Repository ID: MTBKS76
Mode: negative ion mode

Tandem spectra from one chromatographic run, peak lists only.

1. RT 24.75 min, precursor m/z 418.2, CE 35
| m/z | rel. int. |
|---|---|
| 338.0 | 100 |
| 348.9 | 68 |
| 257.0 | 47 |
| 350.9 | 37 |
| 400.2 | 15 |
| 304.9 | 13 |
| 338.6 | 12 |
| 349.9 | 12 |
| 207.9 | 7 |
| 370.8 | 6 |
| 256.4 | 5 |
| 306.0 | 5 |
| 209.0 | 5 |
| 207.1 | 4 |
| 161.0 | 4 |
| 322.9 | 3 |
| 372.9 | 3 |

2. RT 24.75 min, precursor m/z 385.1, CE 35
| m/z | rel. int. |
|---|---|
| 295.0 | 100 |
| 265.0 | 93 |
| 325.0 | 68 |
| 347.9 | 21 |
| 296.1 | 15 |
| 248.9 | 13 |
| 223.0 | 12 |
| 326.0 | 10 |
| 266.0 | 8 |
| 316.9 | 8 |
| 367.0 | 8 |
| 326.8 | 6 |
| 247.1 | 5 |
| 277.1 | 5 |
| 348.8 | 3 |
| 223.9 | 3 |
| 340.4 | 2 |

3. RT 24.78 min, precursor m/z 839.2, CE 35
| m/z | rel. int. |
|---|---|
| 677.0 | 100 |
| 678.0 | 23 |
| 515.0 | 12 |
| 516.1 | 3 |

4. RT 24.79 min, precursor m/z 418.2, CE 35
| m/z | rel. int. |
|---|---|
| 337.9 | 100 |
| 348.8 | 89 |
| 350.8 | 55 |
| 257.0 | 50 |
| 338.6 | 20 |
| 349.9 | 19 |
| 305.1 | 18 |
| 400.1 | 13 |
| 208.1 | 10 |
| 306.1 | 8 |
| 207.0 | 7 |
| 370.7 | 6 |
| 372.9 | 5 |
| 304.4 | 5 |
| 322.8 | 5 |
| 209.2 | 4 |
| 380.1 | 3 |
| 321.2 | 3 |

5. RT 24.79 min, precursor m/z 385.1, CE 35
| m/z | rel. int. |
|---|---|
| 295.0 | 100 |
| 265.0 | 85 |
| 325.0 | 69 |
| 347.8 | 18 |
| 223.0 | 15 |
| 296.1 | 10 |
| 266.0 | 9 |
| 367.0 | 8 |
| 316.9 | 7 |
| 325.9 | 6 |
| 277.1 | 6 |
| 249.0 | 5 |
| 247.1 | 4 |
| 326.8 | 4 |
| 348.9 | 4 |

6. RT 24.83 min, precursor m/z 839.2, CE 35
| m/z | rel. int. |
|---|---|
| 676.9 | 100 |
| 678.0 | 26 |
| 514.9 | 12 |
| 516.0 | 3 |

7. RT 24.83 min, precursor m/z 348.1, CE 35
| m/z | rel. int. |
|---|---|
| 207.0 | 100 |
| 304.1 | 100 |
| 290.9 | 42 |
| 279.0 | 9 |
| 305.1 | 6 |
| 208.0 | 4 |
| 268.1 | 3 |
| 280.9 | 2 |
| 320.8 | 2 |

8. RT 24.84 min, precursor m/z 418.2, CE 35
| m/z | rel. int. |
|---|---|
| 348.8 | 100 |
| 338.0 | 87 |
| 350.9 | 53 |
| 400.1 | 26 |
| 305.0 | 21 |
| 350.0 | 21 |
| 257.2 | 18 |
| 208.0 | 13 |
| 207.0 | 9 |
| 256.4 | 8 |
| 161.0 | 6 |
| 306.0 | 6 |
| 370.8 | 6 |
| 209.1 | 6 |
| 380.1 | 5 |
| 372.9 | 5 |
| 401.1 | 5 |
| 303.1 | 3 |

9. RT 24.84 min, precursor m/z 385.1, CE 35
| m/z | rel. int. |
|---|---|
| 295.0 | 100 |
| 265.0 | 88 |
| 325.0 | 61 |
| 347.8 | 18 |
| 223.0 | 17 |
| 296.1 | 14 |
| 248.8 | 12 |
| 266.0 | 12 |
| 326.0 | 10 |
| 316.9 | 9 |
| 277.0 | 8 |
| 367.1 | 6 |
| 326.8 | 6 |
| 348.9 | 5 |
| 247.1 | 4 |
| 339.9 | 4 |
| 338.9 | 3 |
| 224.0 | 2 |

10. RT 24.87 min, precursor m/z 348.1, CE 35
| m/z | rel. int. |
|---|---|
| 207.0 | 100 |
| 304.0 | 100 |
| 290.8 | 43 |
| 305.0 | 8 |
| 278.9 | 7 |
| 208.1 | 5 |
| 281.0 | 3 |

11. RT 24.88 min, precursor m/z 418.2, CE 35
| m/z | rel. int. |
|---|---|
| 348.8 | 100 |
| 350.8 | 58 |
| 338.0 | 41 |
| 400.2 | 28 |
| 208.0 | 15 |
| 305.2 | 13 |
| 207.1 | 11 |
| 349.9 | 11 |
| 257.1 | 10 |
| 305.9 | 10 |
| 256.2 | 7 |
| 209.0 | 6 |
| 401.1 | 5 |
| 304.3 | 5 |
| 372.9 | 5 |
| 338.8 | 4 |
| 322.9 | 3 |
| 371.0 | 3 |

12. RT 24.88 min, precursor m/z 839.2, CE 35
| m/z | rel. int. |
|---|---|
| 676.9 | 100 |
| 678.1 | 32 |
| 514.9 | 11 |
| 516.0 | 3 |
| 600.7 | 3 |

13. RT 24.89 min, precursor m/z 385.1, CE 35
| m/z | rel. int. |
|---|---|
| 295.0 | 100 |
| 265.0 | 96 |
| 325.1 | 74 |
| 347.8 | 43 |
| 223.0 | 18 |
| 248.8 | 18 |
| 326.1 | 14 |
| 296.0 | 13 |
| 317.0 | 10 |
| 266.1 | 8 |
| 277.0 | 7 |
| 338.8 | 6 |
| 367.1 | 5 |
| 326.8 | 5 |
| 247.1 | 4 |
| 348.8 | 4 |
| 339.9 | 2 |

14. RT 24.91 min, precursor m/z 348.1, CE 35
| m/z | rel. int. |
|---|---|
| 304.0 | 100 |
| 207.0 | 96 |
| 290.9 | 36 |
| 305.1 | 8 |
| 278.9 | 5 |
| 208.0 | 4 |
| 280.8 | 3 |

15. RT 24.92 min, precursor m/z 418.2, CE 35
| m/z | rel. int. |
|---|---|
| 348.8 | 100 |
| 350.9 | 62 |
| 400.1 | 23 |
| 338.0 | 17 |
| 349.9 | 12 |
| 305.1 | 10 |
| 208.0 | 9 |
| 306.1 | 8 |
| 370.9 | 7 |
| 303.0 | 6 |
| 256.2 | 6 |
| 209.0 | 5 |
| 207.0 | 5 |
| 257.0 | 4 |
| 401.2 | 4 |
| 338.9 | 4 |
| 303.9 | 3 |
| 380.2 | 2 |

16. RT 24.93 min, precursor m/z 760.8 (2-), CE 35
| m/z | rel. int. |
|---|---|
| 737.6 | 100 |
| 714.9 | 31 |
| 736.6 | 27 |
| 714.0 | 17 |
| 712.9 | 3 |

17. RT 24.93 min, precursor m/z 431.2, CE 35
| m/z | rel. int. |
|---|---|
| 385.1 | 100 |
| 386.0 | 21 |
| 179.0 | 6 |
| 347.9 | 6 |
| 363.9 | 4 |
| 363.0 | 4 |
| 383.7 | 3 |
| 304.2 | 3 |
| 412.1 | 3 |
| 370.9 | 2 |
| 207.1 | 2 |
| 386.9 | 2 |

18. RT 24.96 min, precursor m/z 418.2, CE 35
| m/z | rel. int. |
|---|---|
| 348.9 | 100 |
| 350.9 | 43 |
| 400.2 | 28 |
| 305.0 | 19 |
| 208.0 | 14 |
| 207.0 | 11 |
| 349.8 | 10 |
| 256.1 | 10 |
| 401.1 | 9 |
| 306.0 | 9 |
| 338.1 | 8 |
| 257.1 | 6 |
| 303.0 | 5 |
| 370.9 | 5 |
| 380.0 | 3 |
| 304.1 | 3 |
| 209.0 | 3 |
| 310.8 | 3 |

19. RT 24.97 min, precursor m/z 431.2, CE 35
| m/z | rel. int. |
|---|---|
| 385.0 | 100 |
| 386.0 | 18 |
| 347.8 | 6 |
| 179.0 | 4 |
| 363.9 | 2 |
| 388.0 | 2 |

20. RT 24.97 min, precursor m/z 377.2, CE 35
| m/z | rel. int. |
|---|---|
| 331.0 | 100 |
| 332.0 | 14 |
| 179.0 | 11 |
| 307.9 | 10 |
| 309.0 | 9 |
| 333.0 | 7 |
| 309.7 | 6 |
| 318.9 | 6 |
| 320.9 | 6 |
| 359.0 | 6 |
| 288.9 | 5 |
| 345.0 | 5 |
| 333.9 | 5 |
| 334.9 | 4 |
| 292.0 | 4 |
| 142.7 | 4 |
| 339.9 | 3 |
| 284.8 | 3 |

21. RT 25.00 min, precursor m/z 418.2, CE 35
| m/z | rel. int. |
|---|---|
| 348.8 | 100 |
| 350.9 | 56 |
| 400.2 | 36 |
| 305.0 | 20 |
| 349.9 | 15 |
| 208.1 | 13 |
| 306.1 | 10 |
| 337.9 | 10 |
| 207.0 | 10 |
| 256.3 | 9 |
| 209.1 | 8 |
| 257.2 | 5 |
| 370.8 | 5 |
| 401.3 | 5 |
| 304.2 | 5 |
| 303.1 | 4 |
| 372.7 | 4 |
| 398.9 | 3 |

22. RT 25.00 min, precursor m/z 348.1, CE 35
| m/z | rel. int. |
|---|---|
| 304.0 | 100 |
| 207.0 | 93 |
| 290.9 | 37 |
| 278.9 | 7 |
| 305.1 | 6 |
| 208.0 | 4 |
| 280.9 | 3 |

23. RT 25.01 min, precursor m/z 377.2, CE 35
| m/z | rel. int. |
|---|---|
| 331.0 | 100 |
| 179.0 | 27 |
| 332.0 | 20 |
| 309.9 | 9 |
| 330.0 | 8 |
| 332.8 | 7 |
| 320.8 | 6 |
| 334.0 | 6 |
| 293.0 | 5 |
| 318.9 | 5 |
| 309.1 | 4 |
| 308.1 | 4 |
| 240.9 | 3 |
| 349.1 | 2 |
| 345.4 | 2 |
| 358.3 | 2 |
| 143.0 | 2 |
| 315.3 | 2 |

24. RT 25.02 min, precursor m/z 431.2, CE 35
| m/z | rel. int. |
|---|---|
| 385.1 | 100 |
| 386.1 | 27 |
| 384.5 | 9 |
| 347.8 | 7 |
| 178.9 | 5 |
| 412.6 | 5 |
| 304.2 | 3 |
| 373.0 | 3 |
| 363.8 | 3 |
| 207.0 | 3 |
| 362.8 | 3 |

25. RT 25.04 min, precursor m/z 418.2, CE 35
| m/z | rel. int. |
|---|---|
| 348.9 | 100 |
| 350.9 | 60 |
| 400.2 | 29 |
| 305.1 | 22 |
| 208.0 | 15 |
| 350.0 | 10 |
| 338.0 | 10 |
| 306.0 | 7 |
| 256.0 | 7 |
| 207.0 | 6 |
| 401.1 | 5 |
| 399.6 | 4 |
| 209.0 | 4 |
| 379.9 | 4 |
| 373.0 | 4 |
| 304.1 | 4 |
| 372.1 | 3 |
| 371.0 | 2 |

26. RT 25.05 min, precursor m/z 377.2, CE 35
| m/z | rel. int. |
|---|---|
| 331.0 | 100 |
| 332.1 | 26 |
| 178.9 | 9 |
| 309.2 | 5 |
| 309.9 | 5 |
| 333.0 | 4 |
| 358.0 | 4 |
| 308.1 | 4 |
| 333.8 | 4 |
| 320.9 | 4 |
| 359.2 | 3 |
| 292.9 | 3 |
| 161.0 | 3 |
| 240.0 | 3 |
| 329.6 | 3 |
| 317.8 | 3 |

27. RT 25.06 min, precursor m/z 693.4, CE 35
| m/z | rel. int. |
|---|---|
| 529.2 | 100 |
| 530.2 | 28 |
| 571.3 | 20 |
| 572.3 | 7 |
| 599.4 | 6 |
| 531.3 | 4 |
| 583.3 | 4 |
| 407.3 | 4 |
| 365.3 | 3 |
| 675.3 | 3 |
| 555.2 | 2 |
| 645.9 | 2 |

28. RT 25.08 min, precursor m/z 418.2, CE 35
| m/z | rel. int. |
|---|---|
| 348.8 | 100 |
| 350.9 | 58 |
| 400.1 | 48 |
| 305.1 | 26 |
| 349.8 | 17 |
| 208.1 | 10 |
| 338.3 | 10 |
| 306.1 | 9 |
| 401.3 | 9 |
| 380.0 | 7 |
| 371.0 | 7 |
| 310.0 | 7 |
| 381.2 | 6 |
| 387.0 | 6 |
| 256.3 | 6 |
| 207.0 | 5 |
| 209.1 | 5 |
| 257.1 | 4 |

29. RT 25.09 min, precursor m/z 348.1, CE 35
| m/z | rel. int. |
|---|---|
| 304.0 | 100 |
| 207.0 | 98 |
| 290.9 | 39 |
| 278.9 | 7 |
| 305.1 | 6 |
| 208.1 | 4 |
| 280.9 | 2 |

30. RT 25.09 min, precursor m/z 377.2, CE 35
| m/z | rel. int. |
|---|---|
| 331.0 | 100 |
| 332.0 | 22 |
| 179.0 | 16 |
| 308.9 | 7 |
| 332.8 | 5 |
| 307.9 | 5 |
| 309.9 | 3 |
| 333.9 | 3 |
| 320.9 | 3 |
| 358.8 | 3 |
| 119.1 | 2 |

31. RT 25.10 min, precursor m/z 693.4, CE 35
| m/z | rel. int. |
|---|---|
| 529.3 | 100 |
| 530.2 | 25 |
| 571.3 | 22 |
| 572.3 | 7 |
| 599.3 | 5 |
| 407.1 | 4 |
| 531.3 | 4 |
| 583.4 | 3 |
| 365.3 | 3 |
| 646.9 | 2 |
| 675.3 | 2 |

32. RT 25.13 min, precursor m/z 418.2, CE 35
| m/z | rel. int. |
|---|---|
| 348.9 | 100 |
| 350.9 | 55 |
| 400.2 | 28 |
| 207.1 | 14 |
| 208.1 | 13 |
| 305.1 | 13 |
| 401.2 | 11 |
| 306.1 | 10 |
| 349.9 | 10 |
| 256.2 | 8 |
| 338.0 | 6 |
| 336.9 | 5 |
| 373.0 | 5 |
| 304.4 | 5 |
| 209.1 | 4 |
| 303.2 | 3 |
| 380.0 | 3 |
| 372.1 | 3 |

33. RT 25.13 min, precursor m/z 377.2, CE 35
| m/z | rel. int. |
|---|---|
| 330.9 | 100 |
| 331.9 | 18 |
| 178.9 | 11 |
| 308.8 | 9 |
| 307.8 | 7 |
| 332.9 | 7 |
| 359.2 | 7 |
| 310.0 | 6 |
| 334.0 | 5 |
| 358.0 | 4 |
| 354.2 | 4 |
| 320.9 | 4 |
| 348.7 | 3 |
| 349.6 | 3 |
| 347.2 | 2 |
| 278.1 | 2 |

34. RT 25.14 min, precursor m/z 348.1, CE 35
| m/z | rel. int. |
|---|---|
| 207.0 | 100 |
| 304.0 | 99 |
| 290.9 | 37 |
| 305.1 | 8 |
| 278.8 | 7 |
| 208.1 | 5 |
| 280.9 | 3 |

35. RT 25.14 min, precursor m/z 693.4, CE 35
| m/z | rel. int. |
|---|---|
| 529.3 | 100 |
| 530.2 | 37 |
| 571.3 | 27 |
| 572.3 | 10 |
| 407.3 | 6 |
| 599.3 | 5 |
| 531.2 | 4 |
| 583.3 | 3 |
| 365.2 | 3 |
| 675.2 | 2 |

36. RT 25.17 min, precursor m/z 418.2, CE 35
| m/z | rel. int. |
|---|---|
| 348.9 | 100 |
| 350.8 | 59 |
| 400.1 | 30 |
| 305.2 | 15 |
| 349.8 | 15 |
| 306.0 | 10 |
| 208.1 | 9 |
| 338.0 | 8 |
| 256.1 | 7 |
| 401.3 | 6 |
| 209.1 | 6 |
| 207.1 | 6 |
| 336.9 | 6 |
| 372.9 | 5 |
| 371.0 | 4 |
| 303.2 | 4 |
| 370.3 | 4 |
| 304.2 | 3 |

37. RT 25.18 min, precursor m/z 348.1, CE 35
| m/z | rel. int. |
|---|---|
| 207.0 | 100 |
| 303.9 | 94 |
| 290.8 | 35 |
| 305.1 | 7 |
| 278.9 | 7 |
| 208.2 | 5 |

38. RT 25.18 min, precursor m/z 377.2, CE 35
| m/z | rel. int. |
|---|---|
| 331.0 | 100 |
| 332.0 | 28 |
| 179.1 | 10 |
| 309.0 | 7 |
| 308.1 | 6 |
| 358.9 | 6 |
| 332.9 | 5 |
| 333.9 | 4 |
| 310.0 | 4 |
| 320.9 | 3 |
| 335.0 | 3 |
| 316.7 | 3 |
| 318.9 | 3 |
| 357.9 | 3 |
| 360.2 | 3 |
| 229.8 | 3 |
| 132.0 | 3 |
| 307.2 | 2 |

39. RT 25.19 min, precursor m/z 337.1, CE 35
| m/z | rel. int. |
|---|---|
| 191.0 | 100 |
| 192.0 | 7 |
| 163.0 | 7 |

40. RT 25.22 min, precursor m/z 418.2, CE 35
| m/z | rel. int. |
|---|---|
| 348.8 | 100 |
| 351.0 | 52 |
| 305.0 | 20 |
| 400.3 | 17 |
| 349.9 | 14 |
| 208.0 | 13 |
| 306.1 | 9 |
| 337.1 | 8 |
| 256.1 | 7 |
| 207.0 | 7 |
| 338.1 | 6 |
| 209.1 | 6 |
| 373.0 | 5 |
| 401.2 | 5 |
| 370.9 | 4 |
| 380.0 | 4 |
| 304.2 | 3 |
| 303.2 | 3 |

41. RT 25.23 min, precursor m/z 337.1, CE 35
| m/z | rel. int. |
|---|---|
| 191.0 | 100 |
| 163.0 | 6 |
| 192.0 | 6 |

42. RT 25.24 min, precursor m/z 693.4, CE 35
| m/z | rel. int. |
|---|---|
| 529.2 | 100 |
| 530.2 | 32 |
| 571.2 | 20 |
| 572.2 | 7 |
| 407.2 | 5 |
| 583.3 | 3 |
| 531.3 | 3 |
| 365.3 | 3 |
| 599.3 | 3 |
| 555.3 | 2 |

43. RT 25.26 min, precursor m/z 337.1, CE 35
| m/z | rel. int. |
|---|---|
| 190.9 | 100 |
| 191.9 | 7 |
| 163.1 | 5 |

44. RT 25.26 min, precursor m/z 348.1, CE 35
| m/z | rel. int. |
|---|---|
| 207.0 | 100 |
| 304.0 | 94 |
| 290.8 | 42 |
| 305.1 | 7 |
| 278.9 | 7 |
| 208.1 | 4 |
| 302.9 | 3 |

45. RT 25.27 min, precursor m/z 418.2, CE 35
| m/z | rel. int. |
|---|---|
| 348.8 | 100 |
| 350.9 | 59 |
| 400.2 | 29 |
| 305.1 | 16 |
| 349.8 | 15 |
| 208.1 | 14 |
| 207.0 | 11 |
| 337.1 | 9 |
| 256.2 | 7 |
| 303.9 | 7 |
| 338.2 | 7 |
| 306.0 | 7 |
| 401.0 | 7 |
| 372.9 | 5 |
| 380.0 | 4 |
| 380.7 | 4 |
| 257.1 | 4 |
| 209.0 | 4 |

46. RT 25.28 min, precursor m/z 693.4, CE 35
| m/z | rel. int. |
|---|---|
| 529.3 | 100 |
| 530.3 | 29 |
| 571.2 | 23 |
| 407.2 | 7 |
| 572.2 | 7 |
| 599.4 | 4 |
| 531.4 | 4 |
| 583.3 | 4 |
| 646.8 | 3 |
| 675.3 | 2 |
| 365.3 | 2 |

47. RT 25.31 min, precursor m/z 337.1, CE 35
| m/z | rel. int. |
|---|---|
| 191.0 | 100 |
| 192.0 | 6 |
| 163.0 | 6 |

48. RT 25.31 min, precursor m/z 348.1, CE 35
| m/z | rel. int. |
|---|---|
| 304.1 | 100 |
| 206.9 | 98 |
| 290.8 | 38 |
| 278.8 | 8 |
| 304.9 | 7 |
| 208.0 | 4 |
| 280.9 | 2 |

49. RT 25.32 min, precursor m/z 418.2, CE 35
| m/z | rel. int. |
|---|---|
| 348.9 | 100 |
| 350.9 | 69 |
| 305.0 | 21 |
| 208.1 | 19 |
| 400.2 | 17 |
| 349.9 | 12 |
| 338.1 | 9 |
| 306.2 | 9 |
| 337.0 | 9 |
| 207.0 | 7 |
| 209.1 | 7 |
| 256.0 | 7 |
| 379.9 | 6 |
| 323.0 | 6 |
| 401.2 | 5 |
| 257.2 | 4 |
| 372.9 | 4 |
| 399.3 | 4 |

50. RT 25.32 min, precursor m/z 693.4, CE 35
| m/z | rel. int. |
|---|---|
| 529.3 | 100 |
| 530.2 | 29 |
| 571.3 | 20 |
| 572.3 | 8 |
| 599.3 | 5 |
| 407.3 | 4 |
| 531.2 | 4 |
| 583.3 | 3 |
| 365.2 | 3 |
| 645.7 | 3 |
| 449.3 | 2 |

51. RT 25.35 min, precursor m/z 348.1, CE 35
| m/z | rel. int. |
|---|---|
| 207.0 | 100 |
| 304.0 | 98 |
| 290.9 | 41 |
| 305.1 | 7 |
| 278.9 | 6 |
| 208.0 | 4 |
| 280.8 | 2 |

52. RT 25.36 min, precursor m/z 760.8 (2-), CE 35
| m/z | rel. int. |
|---|---|
| 737.6 | 100 |
| 714.8 | 39 |
| 714.1 | 2 |

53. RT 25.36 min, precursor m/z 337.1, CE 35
| m/z | rel. int. |
|---|---|
| 191.0 | 100 |
| 192.1 | 6 |
| 163.0 | 5 |

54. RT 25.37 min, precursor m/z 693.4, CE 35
| m/z | rel. int. |
|---|---|
| 529.2 | 100 |
| 530.3 | 34 |
| 571.2 | 23 |
| 572.2 | 8 |
| 407.3 | 5 |
| 531.3 | 5 |
| 599.4 | 5 |
| 583.3 | 3 |
| 365.4 | 3 |
| 675.4 | 3 |
| 645.7 | 2 |

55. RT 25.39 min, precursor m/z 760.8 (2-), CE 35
| m/z | rel. int. |
|---|---|
| 737.6 | 100 |
| 714.8 | 40 |

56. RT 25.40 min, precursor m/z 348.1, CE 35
| m/z | rel. int. |
|---|---|
| 304.0 | 100 |
| 207.0 | 100 |
| 290.8 | 40 |
| 278.8 | 8 |
| 305.1 | 7 |
| 208.0 | 4 |
| 280.8 | 2 |

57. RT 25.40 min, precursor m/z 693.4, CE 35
| m/z | rel. int. |
|---|---|
| 529.3 | 100 |
| 530.2 | 27 |
| 571.3 | 22 |
| 599.3 | 6 |
| 572.3 | 6 |
| 531.4 | 4 |
| 407.2 | 3 |
| 365.3 | 3 |

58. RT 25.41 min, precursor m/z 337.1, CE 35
| m/z | rel. int. |
|---|---|
| 191.0 | 100 |
| 192.0 | 8 |
| 163.0 | 5 |
| 291.9 | 2 |
| 173.1 | 2 |

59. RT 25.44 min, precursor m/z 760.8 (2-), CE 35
| m/z | rel. int. |
|---|---|
| 737.6 | 100 |
| 714.7 | 44 |

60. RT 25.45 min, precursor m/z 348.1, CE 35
| m/z | rel. int. |
|---|---|
| 207.0 | 100 |
| 304.0 | 100 |
| 290.8 | 41 |
| 278.8 | 8 |
| 305.1 | 7 |
| 208.0 | 4 |
| 280.8 | 3 |
| 303.0 | 3 |

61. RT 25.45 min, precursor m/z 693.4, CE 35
| m/z | rel. int. |
|---|---|
| 529.2 | 100 |
| 530.3 | 33 |
| 571.2 | 17 |
| 572.4 | 8 |
| 407.3 | 6 |
| 531.3 | 4 |
| 599.3 | 3 |
| 365.3 | 2 |
| 675.3 | 2 |
| 583.3 | 2 |

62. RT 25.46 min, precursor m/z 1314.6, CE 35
| m/z | rel. int. |
|---|---|
| 1268.3 | 100 |
| 1267.7 | 12 |
| 1266.4 | 7 |

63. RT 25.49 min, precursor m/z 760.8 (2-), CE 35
| m/z | rel. int. |
|---|---|
| 737.5 | 100 |
| 714.8 | 44 |
| 738.1 | 19 |

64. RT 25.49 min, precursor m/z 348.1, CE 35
| m/z | rel. int. |
|---|---|
| 304.0 | 100 |
| 207.0 | 96 |
| 290.9 | 41 |
| 305.0 | 8 |
| 278.9 | 7 |
| 208.1 | 5 |
| 281.0 | 3 |

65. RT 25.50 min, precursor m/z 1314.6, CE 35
| m/z | rel. int. |
|---|---|
| 1268.3 | 100 |
| 1266.3 | 8 |

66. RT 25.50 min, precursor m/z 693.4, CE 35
| m/z | rel. int. |
|---|---|
| 529.3 | 100 |
| 530.3 | 33 |
| 571.2 | 22 |
| 407.4 | 8 |
| 572.3 | 7 |
| 583.3 | 5 |
| 531.3 | 4 |
| 365.3 | 4 |
| 599.4 | 4 |
| 625.0 | 3 |
| 600.3 | 2 |

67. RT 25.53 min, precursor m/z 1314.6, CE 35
| m/z | rel. int. |
|---|---|
| 1268.4 | 100 |
| 1267.8 | 47 |
| 1266.4 | 24 |

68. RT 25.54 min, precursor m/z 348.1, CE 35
| m/z | rel. int. |
|---|---|
| 304.0 | 100 |
| 207.0 | 98 |
| 290.9 | 39 |
| 278.9 | 7 |
| 305.0 | 6 |
| 208.1 | 3 |

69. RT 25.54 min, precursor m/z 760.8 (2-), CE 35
| m/z | rel. int. |
|---|---|
| 737.6 | 100 |
| 714.8 | 44 |
| 713.7 | 4 |
| 712.9 | 3 |

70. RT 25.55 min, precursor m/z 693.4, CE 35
| m/z | rel. int. |
|---|---|
| 529.2 | 100 |
| 530.2 | 28 |
| 571.2 | 21 |
| 572.3 | 7 |
| 599.3 | 5 |
| 531.3 | 5 |
| 583.3 | 3 |
| 407.2 | 3 |
| 555.1 | 2 |
| 365.2 | 2 |
| 600.3 | 2 |

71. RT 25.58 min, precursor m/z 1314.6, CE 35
| m/z | rel. int. |
|---|---|
| 1268.3 | 100 |
| 1266.3 | 52 |
| 1267.3 | 35 |

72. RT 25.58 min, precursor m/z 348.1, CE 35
| m/z | rel. int. |
|---|---|
| 304.0 | 100 |
| 207.0 | 95 |
| 290.9 | 40 |
| 305.1 | 8 |
| 278.9 | 7 |
| 208.1 | 6 |
| 280.8 | 2 |

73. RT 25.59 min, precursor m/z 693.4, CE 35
| m/z | rel. int. |
|---|---|
| 529.3 | 100 |
| 530.3 | 26 |
| 571.3 | 23 |
| 572.4 | 8 |
| 531.3 | 6 |
| 407.2 | 5 |
| 583.4 | 4 |
| 365.3 | 4 |
| 599.3 | 4 |
| 573.3 | 2 |

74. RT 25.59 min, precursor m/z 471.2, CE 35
| m/z | rel. int. |
|---|---|
| 425.1 | 100 |
| 306.1 | 21 |
| 425.9 | 16 |
| 221.0 | 14 |
| 403.1 | 10 |
| 452.0 | 6 |
| 379.9 | 5 |
| 262.0 | 5 |
| 307.1 | 5 |
| 437.8 | 5 |
| 427.0 | 4 |
| 423.7 | 4 |
| 453.0 | 4 |
| 413.0 | 4 |
| 355.0 | 3 |
| 307.9 | 3 |
| 454.0 | 3 |
| 357.2 | 3 |
